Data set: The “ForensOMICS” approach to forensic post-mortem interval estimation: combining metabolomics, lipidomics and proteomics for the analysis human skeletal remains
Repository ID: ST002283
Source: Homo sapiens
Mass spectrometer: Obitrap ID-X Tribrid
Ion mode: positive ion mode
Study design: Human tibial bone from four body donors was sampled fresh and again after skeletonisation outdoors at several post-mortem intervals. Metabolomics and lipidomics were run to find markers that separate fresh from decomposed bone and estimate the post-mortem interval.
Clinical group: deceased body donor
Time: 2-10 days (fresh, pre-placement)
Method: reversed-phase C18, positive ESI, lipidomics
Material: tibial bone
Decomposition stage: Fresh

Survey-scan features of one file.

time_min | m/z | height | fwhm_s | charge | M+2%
1.92 | 640.902 | 2.4e5 | 6 | - | -
1.95 | 408.369 | 1.4e6 | 7 | 1 | -
1.95 | 1172.706 | 1.4e6 | 3 | 1 | 31
1.95 | 452.395 | 1.4e6 | 9 | 1 | -
1.95 | 792.563 | 8.9e5 | 10 | 1 | -
1.95 | 513.419 | 8.2e5 | 8 | - | -
1.95 | 364.342 | 7.5e5 | 7 | - | -
1.95 | 469.393 | 6.6e5 | 9 | - | -
1.95 | 577.744 | 6.1e5 | 2 | - | -
1.95 | 836.589 | 5.7e5 | 3 | - | -
1.95 | 948.717 | 4.8e5 | 2 | - | -
1.95 | 781.391 | 4.8e5 | 2 | - | -
1.95 | 825.417 | 4.7e5 | 3 | - | -
1.95 | 533.383 | 4.5e5 | 5 | - | -
1.95 | 791.591 | 4.4e5 | 2 | - | -
1.95 | 488.325 | 3.8e5 | 5 | - | -
1.95 | 733.550 | 3.8e5 | 2 | - | -
1.95 | 460.294 | 3.3e5 | 4 | - | -
1.95 | 598.086 | 3.3e5 | 5 | - | -
1.95 | 504.320 | 3.2e5 | 6 | - | -
1.95 | 483.878 | 3.2e5 | 4 | - | -
1.95 | 590.399 | 3.1e5 | 4 | 2 | -
1.95 | 534.387 | 2.9e5 | 6 | - | -
1.95 | 717.519 | 2.8e5 | 2 | - | -
1.95 | 532.351 | 2.6e5 | 5 | - | -
1.95 | 636.398 | 2.6e5 | 4 | - | -
1.95 | 788.492 | 2.5e5 | 3 | - | -
1.96 | 618.889 | 2.7e5 | 5 | - | -
1.98 | 371.163 | 3.1e5 | 7 | - | -
1.99 | 395.363 | 4.6e5 | 7 | - | -
1.99 | 546.373 | 3.4e5 | 7 | 2 | -
1.99 | 549.062 | 3.1e5 | 5 | - | -
2.00 | 674.416 | 6.1e5 | 7 | - | -
2.00 | 705.517 | 2.5e5 | 7 | - | -
2.03 | 478.321 | 1.0e6 | 7 | 1 | -
2.03 | 353.269 | 9.6e5 | 5 | - | -
2.03 | 416.337 | 8.2e5 | 6 | 1 | -
2.03 | 356.280 | 7.5e5 | 5 | 1 | -
2.03 | 466.410 | 6.3e5 | 3 | 1 | -
2.03 | 382.296 | 5.9e5 | 5 | - | -
2.03 | 414.322 | 5.8e5 | 6 | 1 | -
2.03 | 434.348 | 5.3e5 | 7 | - | -
2.03 | 378.358 | 4.8e5 | 26 | 1 | -
2.03 | 548.727 | 4.5e5 | 29 | - | -
2.03 | 480.334 | 4.2e5 | 6 | 2 | -
2.03 | 502.348 | 4.2e5 | 5 | 2 | -
2.03 | 388.285 | 3.3e5 | 7 | - | -
2.03 | 514.394 | 3.0e5 | 3 | - | -
2.03 | 408.311 | 2.8e5 | 6 | - | -
2.03 | 408.332 | 2.7e5 | 73 | - | -
2.03 | 700.441 | 2.7e5 | 5 | 1 | -
2.03 | 406.295 | 2.6e5 | 6 | - | -
2.03 | 456.332 | 2.6e5 | 3 | - | -
2.03 | 822.572 | 2.5e5 | 5 | - | -
2.03 | 627.436 | 2.4e5 | 6 | - | -
2.04 | 704.512 | 1.3e6 | 8 | - | -
2.04 | 616.460 | 1.2e6 | 9 | 1 | -
2.04 | 660.486 | 1.1e6 | 9 | 1 | -
2.04 | 748.537 | 1.1e6 | 8 | - | -
2.04 | 770.549 | 7.0e5 | 5 | - | -
2.04 | 422.384 | 6.1e5 | 3 | 1 | -
2.04 | 814.575 | 5.7e5 | 7 | - | -
2.04 | 440.337 | 5.5e5 | 8 | 1 | -
2.04 | 942.634 | 5.4e5 | 3 | 1 | -
2.04 | 393.262 | 4.9e5 | 7 | - | -
2.04 | 843.582 | 4.5e5 | 3 | - | -
2.04 | 507.319 | 4.5e5 | 5 | 2 | -
2.04 | 656.415 | 4.2e5 | 3 | 1 | -
2.04 | 901.623 | 4.0e5 | 5 | 2 | -
2.04 | 772.613 | 3.9e5 | 3 | - | -
2.04 | 879.610 | 3.8e5 | 6 | - | -
2.04 | 612.389 | 3.8e5 | 3 | 1 | -
2.04 | 483.376 | 3.8e5 | 26 | - | -
2.04 | 621.770 | 3.7e5 | 8 | - | -
2.04 | 858.600 | 3.6e5 | 3 | - | -
2.04 | 558.418 | 3.2e5 | 8 | - | -
2.04 | 1140.818 | 3.1e5 | 4 | - | -
2.04 | 658.474 | 3.1e5 | 3 | - | -
2.04 | 986.661 | 2.9e5 | 4 | 1 | -
2.04 | 664.462 | 2.8e5 | 10 | - | -
2.04 | 395.277 | 2.7e5 | 13 | - | -
2.04 | 384.311 | 2.6e5 | 5 | - | -
2.04 | 380.279 | 2.6e5 | 5 | - | -
2.04 | 624.945 | 2.5e5 | 2 | - | -
2.04 | 673.493 | 2.5e5 | 2 | - | -
2.04 | 636.779 | 2.5e5 | 10 | - | -
2.04 | 887.608 | 2.4e5 | 3 | - | -
2.04 | 369.264 | 2.4e5 | 3 | - | -
2.04 | 854.582 | 1.1e6 | 6 | 1 | -
2.04 | 898.608 | 8.5e5 | 3 | 1 | -
2.04 | 572.434 | 7.8e5 | 9 | 1 | -
2.04 | 1080.795 | 5.0e5 | 3 | - | -
2.04 | 1036.769 | 5.0e5 | 3 | - | -
2.04 | 992.744 | 4.7e5 | 4 | - | -
2.04 | 1124.822 | 4.6e5 | 3 | - | -
2.04 | 1168.848 | 4.4e5 | 3 | - | -
2.04 | 716.514 | 4.2e5 | 5 | - | -
2.04 | 1052.764 | 3.7e5 | 3 | - | -
2.04 | 554.462 | 3.4e5 | 3 | - | -
2.04 | 1096.791 | 3.1e5 | 3 | - | -
